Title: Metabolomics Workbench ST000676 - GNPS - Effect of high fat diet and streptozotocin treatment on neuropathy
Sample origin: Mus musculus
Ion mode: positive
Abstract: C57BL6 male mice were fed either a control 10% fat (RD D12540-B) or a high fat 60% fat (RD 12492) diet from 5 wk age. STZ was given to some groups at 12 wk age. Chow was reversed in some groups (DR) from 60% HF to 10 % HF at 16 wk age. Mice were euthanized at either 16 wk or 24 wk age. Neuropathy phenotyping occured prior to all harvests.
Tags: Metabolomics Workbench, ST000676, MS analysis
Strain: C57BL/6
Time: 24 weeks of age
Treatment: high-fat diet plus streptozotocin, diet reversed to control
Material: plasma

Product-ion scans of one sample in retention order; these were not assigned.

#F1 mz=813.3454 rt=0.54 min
**S (over 20%)** 425.1378 426.1414 427.1397
**W (up to 5%)** 453.1711

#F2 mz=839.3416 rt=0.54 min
**S (over 20%)** 425.1370 453.1687
**M (5 to 20%)** 839.3439
**W (up to 5%)** 451.7294

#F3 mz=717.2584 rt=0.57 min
**S (over 20%)** 453.1693
**M (5 to 20%)** 437.1950 717.2612
**W (up to 5%)** 438.1963 439.2011

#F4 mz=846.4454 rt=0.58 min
**S (over 20%)** 415.2124 432.2390
**M (5 to 20%)** 119.0857 135.0806 281.1395 846.4459
**W (up to 5%)** 295.1190 397.2028 413.8951

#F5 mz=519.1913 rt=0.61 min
**S (over 20%)** 437.1947
**M (5 to 20%)** 519.1965
**W (up to 5%)** 435.8051 453.1732 459.1791

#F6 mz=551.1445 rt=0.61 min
**S (over 20%)** 453.1676
**M (5 to 20%)** 551.1411

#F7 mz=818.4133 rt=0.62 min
**S (over 20%)** 387.1810 415.2124 432.2395 818.4157
**M (5 to 20%)** 119.0851 281.1383 404.2066
**W (up to 5%)** 105.0692 135.0796 267.1237 295.1172 397.2009

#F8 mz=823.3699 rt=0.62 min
**S (over 20%)** 409.1619 437.1950 823.3690
**W (up to 5%)** 453.1671

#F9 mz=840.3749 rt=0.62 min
**S (over 20%)** 425.1372 426.1415 453.1683 454.1718

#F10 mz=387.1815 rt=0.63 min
**S (over 20%)** 105.0697 331.1320 387.1843
**M (5 to 20%)** 121.0640 175.0153 267.1221
**W (up to 5%)** 69.0344 77.0401 79.0548 83.0504 93.0693 103.0507 111.0465 119.0502 119.0862 127.0373 129.0544 133.0626 147.0640 159.1144 201.1275 219.1350 231.0773 275.0721 281.1017 369.1693 369.1906 369.2084

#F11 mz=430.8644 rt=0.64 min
**S (over 20%)** 133.0639 279.1207 297.1333 414.2105 415.2161
**M (5 to 20%)** 105.0745 119.0850 135.0808 395.1798 413.1911 413.2148
**W (up to 5%)** 88.1117 105.0704 107.0852 111.0448 120.0832 147.0584 147.0747 151.0795 263.1276 396.2024 414.1809

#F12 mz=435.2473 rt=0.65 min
**S (over 20%)** 119.0852 120.0884 418.2217 435.2446
**M (5 to 20%)** 121.0921 135.0802 136.0828 229.0026 417.2204
**W (up to 5%)** 69.0346 107.0862 108.0882 122.0952 137.0852 138.0896 148.0682 165.0287 183.0405 281.1361 282.1396 283.1445 284.1473 400.2146

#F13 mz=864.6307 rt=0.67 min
**S (over 20%)** 297.1345 415.2150 416.2142 417.2141 432.2372 433.2374 434.2490 453.1662
**M (5 to 20%)** 119.0853 135.0750 282.1377 398.2080 431.2119 432.2030 433.2106 437.2020 449.2366 449.2666 450.2182 450.2473 450.2682 451.1492 454.1821 479.1801
**W (up to 5%)** 133.0644 437.1818 450.3367 453.2028

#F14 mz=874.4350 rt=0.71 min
**S (over 20%)** 415.2137 432.2396 443.2087 460.2520
**M (5 to 20%)** 119.0847 459.1752 459.2506 460.1828
**W (up to 5%)** 135.0795 281.1378 309.1362 397.2014 416.2149 417.2216 434.2453 441.2119 442.2162 453.1685 454.1746 455.1722 456.1716 457.1773 458.1754 569.2382

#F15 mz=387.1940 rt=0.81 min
**S (over 20%)** 175.0136 314.1214 331.1321 370.1860 387.1955
**M (5 to 20%)** 275.0670 313.1214
**W (up to 5%)** 71.0510 83.0493 84.0523 101.0584 105.0705 129.0681 130.0750 133.0645 147.1181 157.0991 176.0151 184.1213 201.1260 227.0473 231.0793 257.0608 258.0568 313.1499 330.0884 369.1831 369.2042

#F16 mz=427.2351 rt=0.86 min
**S (over 20%)** 427.2350
**M (5 to 20%)** 59.0623
**W (up to 5%)** 119.0834 283.1823 284.1767 344.9827 410.3142 410.3391

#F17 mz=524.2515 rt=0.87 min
**S (over 20%)** 451.1666 524.2538
**M (5 to 20%)** 331.1314 387.1948 395.1020 433.1562 507.2290
**W (up to 5%)** 339.0432 377.0929

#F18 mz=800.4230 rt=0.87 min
**S (over 20%)** 369.1813 386.2112 415.2131 432.2401 800.4193
**M (5 to 20%)** 119.0851 281.1400 313.1189
**W (up to 5%)** 135.0811 219.1007 295.1223 351.1997 397.2002 399.1927 416.2394 449.1474 783.3884

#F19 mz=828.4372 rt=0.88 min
**S (over 20%)** 397.2018 414.2290 415.2129 828.4377
**M (5 to 20%)** 119.0859 263.1288 432.2392
**W (up to 5%)** 135.0825 159.1160 207.1009 247.1339 281.1398 437.1921 438.2010 460.2689

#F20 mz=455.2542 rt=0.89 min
**S (over 20%)** 59.0627 455.2519
**W (up to 5%)** 453.7202

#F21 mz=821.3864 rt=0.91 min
**S (over 20%)** 407.1840 437.1944 453.1690 821.3837
**W (up to 5%)** 407.1343 423.1497

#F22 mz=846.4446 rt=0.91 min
**S (over 20%)** 415.2124 432.2392 846.4464
**M (5 to 20%)** 119.0851 281.1377
**W (up to 5%)** 135.0800 295.1159 397.2027

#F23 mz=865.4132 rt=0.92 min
**S (over 20%)** 437.1952 451.1528 451.2106 453.1699 865.4169
**M (5 to 20%)** 433.1845 434.1843 495.2178
**W (up to 5%)** 407.1734 415.2102 415.2227 416.1927 416.2168 434.1604 450.2064 450.2239 467.1736 468.3187 479.2354 481.1626 481.1933 481.2286 481.2534 496.2254 805.1606

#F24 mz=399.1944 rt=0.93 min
**S (over 20%)** 343.1317 399.1950
**M (5 to 20%)** 83.0512 119.0843 227.0479 287.0698 317.1187
**W (up to 5%)** 117.0656 120.0886 129.0677 135.0799 147.0747 157.1029 175.0155 175.1065 185.1488 209.0392 235.1473 279.1204 283.1088 301.1608 338.9609 338.9788 342.0452 364.2908 381.2847 381.3243 382.3009

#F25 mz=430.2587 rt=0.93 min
**S (over 20%)** 133.0639 251.1264 279.1235 413.1990
**M (5 to 20%)** 119.0866 263.1262 385.1995 395.1866
**W (up to 5%)** 69.0372 88.1131 105.0699 107.0847 111.0450 115.0767 119.1011 120.0892 129.0573 134.1026 135.0857 149.0907 151.0742 245.1238 261.1324 263.1594 283.0631 349.3285 395.2830 413.2595

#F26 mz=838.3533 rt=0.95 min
**S (over 20%)** 423.1590 424.1648 453.1694 454.1717
**M (5 to 20%)** 415.2143
**W (up to 5%)** 119.0851 332.2880 421.2305 422.2036 422.2729 424.2084 424.2505 424.3113 432.2516 437.2003 438.1936 439.1978 440.2150 451.7344 638.1777 776.3248

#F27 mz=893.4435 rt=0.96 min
**S (over 20%)** 479.2404 893.4443
**M (5 to 20%)** 437.1939 495.2162
**W (up to 5%)** 419.1830 435.1612 453.1751 479.1508 496.2300 497.2067 497.2197 497.2334 497.2695

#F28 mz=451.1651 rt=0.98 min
**S (over 20%)** 434.1828 451.1598
**M (5 to 20%)** 119.0838 331.1324 377.0925 395.1050
**W (up to 5%)** 117.0106 120.0894 135.0802 136.0793 147.0202 165.0291 165.0360 173.0794 175.0157 181.0221 227.0416 275.0685 300.1108 313.1200 317.1132 321.0254 339.0378 351.1284 387.1960 416.3322 433.1553

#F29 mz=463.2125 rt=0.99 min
**S (over 20%)** 463.2130
**M (5 to 20%)** 59.0630 422.1823
**W (up to 5%)** 135.0832 147.0217 227.0220 257.0363 301.1418 359.0111 359.1865 380.9528 397.1173 402.9225 403.1507 403.2083 421.1777 422.2104 428.2303 430.0853 433.1881 445.3396 446.1235 446.1815 446.2766

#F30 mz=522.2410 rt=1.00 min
**S (over 20%)** 393.0887 449.1496 505.2229 522.2481
**M (5 to 20%)** 105.0695 265.1046 337.0216 385.1636
**W (up to 5%)** 88.1112 119.0497 129.0535 244.2663 260.9923 466.1765 479.2217
